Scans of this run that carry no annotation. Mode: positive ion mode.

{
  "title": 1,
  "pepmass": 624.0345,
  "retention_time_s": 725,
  "mz_values": [393.968, 475.993, 477.988, 540.005, 558.015, 622.028],
  "intensity_values": [4, 4, 7, 17, 5, 100]
}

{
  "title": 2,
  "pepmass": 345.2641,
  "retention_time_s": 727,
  "mz_values": [95.085, 104.980, 118.998, 121.014, 123.121, 123.993, 125.067, 137.007, 139.006, 139.953, 141.020, 149.945, 153.003, 155.019, 158.986, 159.036, 159.119, 171.011, 177.160, 186.992, 190.962, 194.971, 197.067, 202.883, 221.130, 226.880, 229.155, 231.004, 241.152, 243.014, 244.877, 247.121, 266.242, 285.228, 286.919, 343.222],
  "intensity_values": [16, 40, 15, 100, 14, 19, 14, 71, 13, 13, 13, 17, 48, 19, 13, 14, 17, 24, 14, 14, 13, 15, 18, 14, 15, 15, 17, 18, 15, 13, 22, 17, 15, 14, 13, 13]
}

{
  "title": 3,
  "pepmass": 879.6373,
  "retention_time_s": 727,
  "mz_values": [125.138, 127.145, 133.082, 134.089, 178.119, 199.170, 211.136, 231.100, 237.165, 263.160, 293.117, 295.282, 302.865, 304.039, 345.285, 377.758, 397.286, 420.064, 428.140, 433.359, 442.180, 491.220, 515.068, 551.267, 615.026, 619.471, 637.053, 645.782, 663.701, 685.804, 758.125, 815.375, 820.577, 864.580, 876.438, 879.635],
  "intensity_values": [3, 3, 4, 3, 2, 3, 3, 2, 3, 3, 3, 3, 3, 3, 3, 3, 3, 3, 3, 3, 5, 3, 3, 3, 3, 3, 3, 2, 2, 3, 3, 3, 3, 3, 3, 100]
}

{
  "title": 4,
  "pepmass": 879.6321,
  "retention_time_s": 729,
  "mz_values": [112.123, 152.077, 161.116, 173.078, 177.102, 210.960, 221.145, 223.141, 284.108, 345.156, 345.238, 346.309, 385.263, 416.223, 451.808, 455.182, 465.258, 498.156, 511.096, 525.109, 532.192, 548.996, 564.648, 570.036, 616.166, 621.214, 640.203, 653.631, 708.186, 732.797, 738.852, 784.312, 840.927, 844.528, 849.294, 879.635],
  "intensity_values": [2, 2, 2, 3, 2, 3, 3, 2, 2, 2, 3, 2, 2, 2, 2, 2, 2, 3, 3, 3, 3, 2, 2, 2, 3, 2, 2, 3, 2, 4, 2, 3, 2, 2, 2, 100]
}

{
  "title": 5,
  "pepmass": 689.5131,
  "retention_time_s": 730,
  "mz_values": [102.946, 148.040, 152.082, 165.091, 173.104, 186.161, 236.205, 241.084, 254.126, 270.998, 285.050, 291.211, 304.275, 323.226, 324.141, 327.222, 328.227, 340.211, 367.132, 379.154, 384.308, 386.266, 395.110, 396.110, 421.059, 476.394, 477.323, 486.125, 566.761, 602.034, 622.039, 628.383, 638.976, 650.473, 687.391, 689.515],
  "intensity_values": [3, 4, 3, 3, 3, 3, 3, 4, 4, 3, 4, 3, 4, 3, 3, 4, 4, 3, 3, 3, 3, 3, 5, 3, 3, 4, 4, 4, 3, 4, 3, 3, 4, 3, 3, 100]
}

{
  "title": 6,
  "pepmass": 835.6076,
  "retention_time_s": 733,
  "mz_values": [89.064, 117.091, 127.087, 130.982, 169.193, 169.216, 176.132, 241.158, 250.127, 251.869, 253.072, 258.256, 323.161, 337.153, 352.186, 353.321, 368.146, 381.293, 395.956, 407.863, 414.720, 459.871, 476.173, 501.667, 526.189, 556.225, 570.126, 580.180, 623.123, 624.100, 676.854, 707.651, 746.407, 803.313, 814.309, 835.607],
  "intensity_values": [3, 3, 3, 4, 3, 3, 3, 3, 2, 3, 4, 2, 3, 2, 2, 2, 2, 2, 3, 3, 2, 2, 3, 3, 3, 3, 3, 3, 3, 3, 4, 3, 3, 2, 3, 100]
}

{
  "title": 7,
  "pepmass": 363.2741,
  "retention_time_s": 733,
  "mz_values": [105.033, 121.012, 122.011, 122.998, 123.007, 135.117, 137.007, 138.013, 139.006, 139.027, 141.001, 151.965, 153.003, 154.002, 154.059, 155.015, 156.999, 157.965, 171.016, 172.021, 181.054, 192.973, 196.003, 200.165, 227.872, 232.080, 233.144, 251.148, 253.043, 253.141, 256.028, 267.143, 297.107, 325.140, 325.183, 363.275],
  "intensity_values": [7, 71, 17, 10, 10, 7, 100, 13, 19, 8, 6, 7, 84, 10, 7, 27, 9, 6, 35, 6, 6, 6, 7, 7, 8, 6, 10, 14, 6, 11, 7, 8, 8, 6, 6, 8]
}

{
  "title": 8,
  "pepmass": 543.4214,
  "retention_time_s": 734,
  "mz_values": [172.994, 192.951, 197.064, 212.238, 217.230, 224.974, 225.075, 233.895, 245.032, 251.036, 256.040, 256.266, 273.974, 278.988, 288.014, 290.001, 297.150, 311.330, 317.126, 320.266, 325.987, 335.154, 339.068, 361.294, 384.035, 409.068, 413.312, 417.193, 433.086, 439.051, 473.245, 477.975, 512.180, 541.076, 541.531, 543.424],
  "intensity_values": [3, 3, 4, 3, 4, 4, 4, 3, 4, 4, 3, 4, 4, 4, 3, 4, 4, 5, 3, 4, 3, 3, 5, 3, 3, 4, 3, 5, 3, 4, 4, 4, 4, 4, 4, 100]
}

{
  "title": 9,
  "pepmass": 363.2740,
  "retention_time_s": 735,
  "mz_values": [116.052, 118.998, 120.083, 121.013, 121.045, 122.012, 123.070, 125.105, 137.007, 138.010, 141.871, 153.002, 155.019, 155.090, 156.014, 171.015, 173.009, 181.030, 189.159, 214.008, 251.152, 252.148, 254.072, 255.201, 267.139, 267.277, 268.156, 269.139, 281.128, 289.115, 290.845, 297.123, 301.152, 323.233, 343.161, 363.278],
  "intensity_values": [8, 28, 8, 100, 7, 17, 10, 8, 98, 17, 7, 69, 27, 8, 9, 55, 15, 14, 8, 8, 19, 9, 8, 8, 15, 8, 12, 7, 8, 8, 8, 14, 20, 9, 8, 15]
}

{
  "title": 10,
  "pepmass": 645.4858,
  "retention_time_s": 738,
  "mz_values": [103.034, 113.980, 135.995, 166.982, 170.002, 171.013, 175.110, 181.121, 184.024, 202.029, 212.044, 298.193, 298.801, 310.175, 311.163, 318.916, 328.180, 334.719, 335.174, 345.245, 355.192, 358.161, 374.343, 387.052, 388.986, 401.879, 404.230, 411.242, 438.938, 453.030, 518.312, 595.884, 612.008, 613.064, 624.473, 645.487],
  "intensity_values": [5, 7, 5, 5, 5, 6, 5, 6, 5, 5, 5, 6, 5, 6, 5, 5, 5, 5, 5, 5, 6, 5, 5, 5, 5, 5, 6, 6, 5, 6, 5, 5, 5, 5, 5, 100]
}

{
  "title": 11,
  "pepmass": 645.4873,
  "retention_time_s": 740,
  "mz_values": [133.084, 139.091, 147.079, 161.985, 165.086, 170.013, 177.110, 185.990, 188.002, 210.057, 212.068, 243.030, 255.119, 257.040, 257.130, 268.107, 288.301, 291.086, 310.155, 320.188, 327.218, 329.186, 347.179, 352.160, 367.201, 367.247, 391.307, 419.034, 451.965, 459.727, 473.189, 579.716, 580.707, 623.158, 642.619, 645.490],
  "intensity_values": [3, 2, 3, 2, 3, 3, 3, 2, 3, 2, 3, 3, 3, 3, 2, 2, 3, 3, 7, 3, 3, 4, 3, 2, 3, 3, 2, 3, 3, 3, 2, 2, 3, 2, 3, 100]
}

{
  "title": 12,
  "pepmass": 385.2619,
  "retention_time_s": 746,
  "mz_values": [109.105, 118.998, 120.002, 121.015, 122.018, 123.000, 123.121, 137.011, 138.010, 139.006, 140.110, 145.011, 153.006, 154.992, 155.024, 171.018, 172.015, 173.021, 193.034, 213.236, 225.172, 226.208, 233.147, 234.042, 234.144, 246.979, 249.135, 251.154, 252.163, 267.145, 267.171, 268.149, 285.063, 293.073, 382.438, 385.262],
  "intensity_values": [7, 19, 8, 100, 18, 9, 7, 46, 17, 12, 8, 8, 45, 8, 19, 32, 20, 7, 8, 8, 7, 7, 19, 8, 10, 7, 7, 25, 9, 14, 8, 11, 7, 11, 8, 8]
}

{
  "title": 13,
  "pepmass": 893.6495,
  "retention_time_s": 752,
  "mz_values": [133.083, 142.941, 149.133, 164.923, 169.190, 170.195, 213.218, 258.249, 263.189, 280.112, 285.272, 291.194, 297.243, 302.274, 341.237, 342.245, 355.195, 407.401, 435.146, 452.180, 469.060, 474.180, 531.303, 532.316, 549.546, 550.119, 564.473, 612.038, 689.693, 727.791, 750.204, 803.325, 836.471, 891.452, 891.814, 893.652],
  "intensity_values": [3, 3, 3, 3, 5, 3, 3, 3, 3, 3, 3, 4, 3, 3, 3, 3, 3, 3, 4, 3, 3, 3, 4, 3, 3, 3, 3, 3, 3, 3, 3, 3, 3, 3, 4, 100]
}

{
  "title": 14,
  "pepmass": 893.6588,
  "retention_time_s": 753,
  "mz_values": [117.101, 175.144, 203.024, 203.177, 213.230, 221.135, 243.165, 257.241, 280.251, 339.176, 355.720, 384.331, 416.872, 434.188, 437.154, 471.712, 483.117, 487.136, 487.909, 531.373, 537.996, 595.235, 602.136, 728.195, 730.176, 748.966, 769.571, 777.199, 778.569, 790.506, 799.057, 809.531, 809.667, 817.355, 877.549, 893.654],
  "intensity_values": [6, 5, 4, 4, 5, 4, 5, 5, 5, 6, 4, 4, 4, 5, 5, 4, 5, 4, 5, 6, 4, 4, 5, 4, 5, 5, 5, 5, 5, 5, 6, 5, 4, 5, 5, 100]
}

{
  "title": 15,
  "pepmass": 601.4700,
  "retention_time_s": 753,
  "mz_values": [109.065, 113.964, 115.968, 139.109, 140.079, 148.114, 187.048, 195.935, 195.977, 198.106, 199.095, 199.162, 207.107, 210.939, 219.077, 219.135, 259.906, 263.169, 264.946, 293.219, 294.869, 301.145, 309.138, 321.250, 326.091, 327.243, 335.199, 386.231, 386.942, 430.352, 450.276, 539.126, 557.347, 558.012, 599.548, 601.469],
  "intensity_values": [5, 4, 5, 4, 4, 4, 4, 5, 5, 5, 5, 5, 8, 5, 4, 7, 5, 8, 5, 4, 5, 4, 5, 5, 5, 6, 5, 4, 5, 5, 4, 5, 5, 9, 4, 100]
}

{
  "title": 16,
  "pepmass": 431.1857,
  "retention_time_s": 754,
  "mz_values": [103.953, 113.000, 116.055, 116.995, 119.087, 121.063, 151.153, 165.077, 173.010, 173.037, 181.125, 197.043, 199.144, 213.173, 247.073, 265.097, 269.220, 270.062, 273.096, 287.946, 302.049, 321.131, 321.170, 339.089, 360.131, 369.207, 383.377, 386.309, 389.331, 395.379, 402.127, 413.296, 415.154, 416.156, 429.373, 431.185],
  "intensity_values": [6, 5, 5, 5, 5, 5, 8, 6, 5, 5, 5, 5, 5, 6, 5, 5, 5, 5, 6, 5, 5, 6, 8, 6, 5, 5, 5, 5, 5, 6, 6, 5, 9, 6, 8, 100]
}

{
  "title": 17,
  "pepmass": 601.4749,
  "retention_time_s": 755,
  "mz_values": [113.133, 113.974, 115.969, 123.938, 133.066, 140.094, 145.062, 152.110, 154.987, 177.129, 191.934, 197.197, 207.109, 210.930, 234.950, 237.051, 240.038, 240.281, 263.165, 272.196, 294.121, 323.189, 333.196, 348.217, 367.159, 378.964, 381.278, 414.271, 421.251, 441.299, 466.263, 504.245, 547.220, 565.945, 591.749, 601.476],
  "intensity_values": [9, 8, 8, 8, 7, 11, 9, 8, 8, 14, 9, 9, 8, 9, 8, 10, 9, 8, 14, 9, 8, 9, 7, 9, 9, 8, 8, 8, 10, 8, 9, 9, 8, 8, 8, 100]
}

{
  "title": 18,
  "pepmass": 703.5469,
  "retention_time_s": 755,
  "mz_values": [112.970, 116.958, 127.154, 129.976, 146.007, 175.003, 184.016, 184.076, 185.076, 188.018, 197.029, 198.036, 205.151, 214.132, 244.947, 282.130, 291.241, 328.240, 334.165, 336.183, 337.193, 337.276, 338.202, 339.211, 351.256, 356.214, 357.218, 358.227, 363.246, 365.222, 374.235, 375.220, 393.232, 616.198, 658.475, 703.542],
  "intensity_values": [5, 5, 5, 13, 6, 5, 6, 76, 11, 8, 5, 12, 6, 5, 5, 7, 5, 5, 8, 9, 6, 7, 17, 13, 6, 6, 8, 9, 8, 6, 8, 8, 8, 5, 6, 100]
}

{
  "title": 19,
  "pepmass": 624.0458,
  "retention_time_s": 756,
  "mz_values": [477.999, 540.016, 558.026, 622.042],
  "intensity_values": [6, 14, 6, 100]
}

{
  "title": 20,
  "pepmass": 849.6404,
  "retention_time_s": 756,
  "mz_values": [95.087, 111.119, 117.100, 133.086, 177.121, 197.230, 204.135, 220.196, 233.138, 247.146, 257.245, 258.252, 269.827, 285.279, 291.194, 302.285, 329.252, 337.207, 340.204, 373.252, 420.501, 508.092, 513.168, 543.345, 555.346, 580.030, 594.267, 608.589, 647.171, 746.322, 787.226, 800.083, 841.666, 846.661, 846.714, 849.647],
  "intensity_values": [3, 2, 3, 2, 2, 2, 2, 3, 2, 2, 2, 2, 3, 2, 2, 2, 2, 2, 3, 2, 3, 2, 2, 2, 2, 2, 2, 2, 3, 2, 2, 2, 2, 3, 2, 100]
}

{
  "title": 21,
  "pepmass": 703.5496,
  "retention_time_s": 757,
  "mz_values": [109.102, 124.080, 131.994, 138.011, 143.991, 144.077, 155.996, 170.007, 184.077, 185.083, 186.092, 188.017, 189.022, 211.044, 212.058, 224.074, 256.087, 264.179, 282.136, 325.155, 337.293, 338.199, 339.199, 340.208, 350.264, 357.222, 359.208, 363.301, 364.259, 373.227, 374.228, 375.226, 463.152, 640.468, 664.381, 703.544],
  "intensity_values": [4, 5, 4, 4, 4, 4, 4, 5, 56, 9, 4, 4, 4, 4, 7, 4, 4, 5, 5, 4, 5, 14, 6, 7, 4, 16, 5, 4, 4, 6, 5, 6, 4, 4, 4, 100]
}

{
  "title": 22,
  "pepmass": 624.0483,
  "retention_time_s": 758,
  "mz_values": [478.002, 540.019, 558.029, 622.044],
  "intensity_values": [6, 14, 5, 100]
}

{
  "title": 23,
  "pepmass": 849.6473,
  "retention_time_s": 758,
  "mz_values": [72.078, 115.074, 160.052, 184.086, 184.891, 213.218, 233.138, 301.287, 301.311, 311.082, 330.258, 361.337, 362.263, 363.308, 373.245, 419.207, 421.783, 447.840, 460.160, 466.244, 477.144, 479.688, 518.194, 530.099, 541.371, 586.132, 590.080, 611.095, 621.125, 669.507, 681.508, 702.381, 788.814, 804.579, 846.696, 849.646],
  "intensity_values": [2, 3, 3, 3, 3, 3, 3, 3, 3, 3, 3, 3, 3, 3, 3, 3, 3, 3, 3, 4, 3, 3, 3, 3, 4, 4, 3, 3, 3, 3, 3, 3, 3, 3, 3, 100]
}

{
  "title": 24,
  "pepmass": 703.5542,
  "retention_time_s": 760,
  "mz_values": [98.988, 123.118, 129.978, 158.009, 159.983, 170.007, 183.002, 184.080, 185.078, 185.099, 188.030, 213.940, 227.073, 238.062, 258.255, 262.257, 282.183, 293.351, 337.279, 338.200, 339.218, 356.433, 357.225, 361.756, 375.239, 410.107, 435.229, 461.832, 520.648, 546.305, 563.444, 570.320, 573.063, 658.478, 684.604, 703.558],
  "intensity_values": [4, 4, 4, 4, 4, 9, 4, 68, 4, 4, 4, 4, 4, 5, 6, 4, 5, 4, 7, 4, 6, 4, 11, 5, 4, 5, 4, 4, 4, 4, 5, 4, 4, 5, 4, 100]
}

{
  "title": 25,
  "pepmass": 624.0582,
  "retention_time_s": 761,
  "mz_values": [393.986, 478.008, 540.028, 558.039, 622.054],
  "intensity_values": [5, 7, 14, 6, 100]
}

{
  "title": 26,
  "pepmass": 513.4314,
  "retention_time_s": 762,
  "mz_values": [132.992, 133.828, 145.100, 179.018, 179.146, 180.979, 191.181, 208.998, 210.178, 213.014, 230.971, 231.158, 233.136, 252.984, 255.275, 258.260, 269.134, 283.270, 284.277, 289.204, 291.240, 301.136, 304.925, 309.154, 313.277, 318.068, 362.219, 371.214, 378.333, 383.240, 383.913, 389.201, 395.382, 452.115, 510.371, 513.432],
  "intensity_values": [10, 7, 6, 8, 6, 6, 8, 7, 7, 7, 6, 6, 6, 7, 6, 6, 6, 10, 10, 6, 6, 6, 7, 6, 8, 6, 7, 6, 6, 9, 6, 6, 6, 6, 6, 100]
}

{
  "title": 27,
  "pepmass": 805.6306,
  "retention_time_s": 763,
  "mz_values": [123.121, 133.091, 139.143, 169.204, 184.080, 185.088, 187.152, 213.116, 290.087, 301.157, 301.253, 307.165, 392.175, 413.256, 417.810, 449.260, 474.233, 502.529, 516.108, 530.124, 559.307, 560.290, 616.183, 620.386, 643.945, 677.947, 761.069, 770.222, 773.850, 784.654, 785.629, 802.627, 803.503, 803.580, 803.615, 805.630],
  "intensity_values": [4, 4, 4, 5, 7, 4, 4, 4, 4, 3, 4, 4, 3, 4, 5, 4, 4, 3, 4, 3, 3, 4, 4, 3, 3, 4, 3, 4, 4, 3, 4, 7, 4, 4, 5, 100]
}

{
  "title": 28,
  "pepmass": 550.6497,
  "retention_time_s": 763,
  "mz_values": [131.035, 142.021, 142.946, 154.053, 183.025, 187.010, 194.031, 194.999, 199.041, 211.153, 215.015, 223.116, 234.193, 271.022, 283.182, 288.073, 296.111, 305.849, 307.918, 333.188, 340.220, 351.272, 358.743, 359.220, 373.074, 389.269, 401.087, 408.320, 416.661, 446.177, 461.752, 474.129, 494.004, 511.301, 542.405, 550.648],
  "intensity_values": [8, 7, 6, 6, 6, 6, 6, 5, 6, 6, 7, 6, 6, 6, 6, 9, 6, 5, 7, 5, 6, 5, 5, 6, 6, 7, 5, 5, 5, 6, 6, 5, 5, 5, 5, 100]
}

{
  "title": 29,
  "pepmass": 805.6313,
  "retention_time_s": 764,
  "mz_values": [103.939, 133.096, 167.035, 170.205, 175.105, 181.102, 184.083, 191.133, 208.166, 224.990, 299.199, 301.146, 329.225, 340.207, 349.279, 370.201, 371.921, 372.795, 419.199, 463.394, 467.214, 491.272, 525.068, 525.236, 554.034, 573.721, 602.070, 654.447, 663.085, 693.000, 697.408, 704.012, 745.475, 763.866, 798.005, 805.631],
  "intensity_values": [4, 3, 3, 3, 3, 4, 6, 3, 3, 3, 3, 3, 3, 3, 4, 3, 4, 4, 4, 3, 3, 3, 3, 5, 3, 3, 3, 4, 3, 3, 3, 3, 3, 4, 4, 100]
}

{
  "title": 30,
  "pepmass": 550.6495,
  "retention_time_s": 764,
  "mz_values": [118.086, 142.947, 150.071, 156.158, 158.975, 173.116, 175.165, 185.143, 211.102, 213.024, 257.976, 284.150, 287.951, 289.175, 294.271, 298.353, 300.365, 301.065, 331.161, 338.245, 349.205, 351.206, 355.095, 369.059, 382.180, 385.299, 389.336, 442.831, 487.344, 494.022, 495.046, 500.292, 525.733, 547.494, 548.071, 550.650],
  "intensity_values": [6, 18, 7, 6, 6, 6, 7, 6, 6, 7, 6, 8, 8, 6, 8, 14, 6, 6, 6, 6, 6, 6, 6, 6, 6, 6, 7, 9, 10, 9, 7, 6, 7, 8, 6, 100]
}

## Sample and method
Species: Homo sapiens
Instrument: maXis
Run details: method: aqueous extract, maXis; material: gastrointestinal mucosal biopsy or stool
Title: Human dataset
Keywords: Human, Gastrointestinal tract
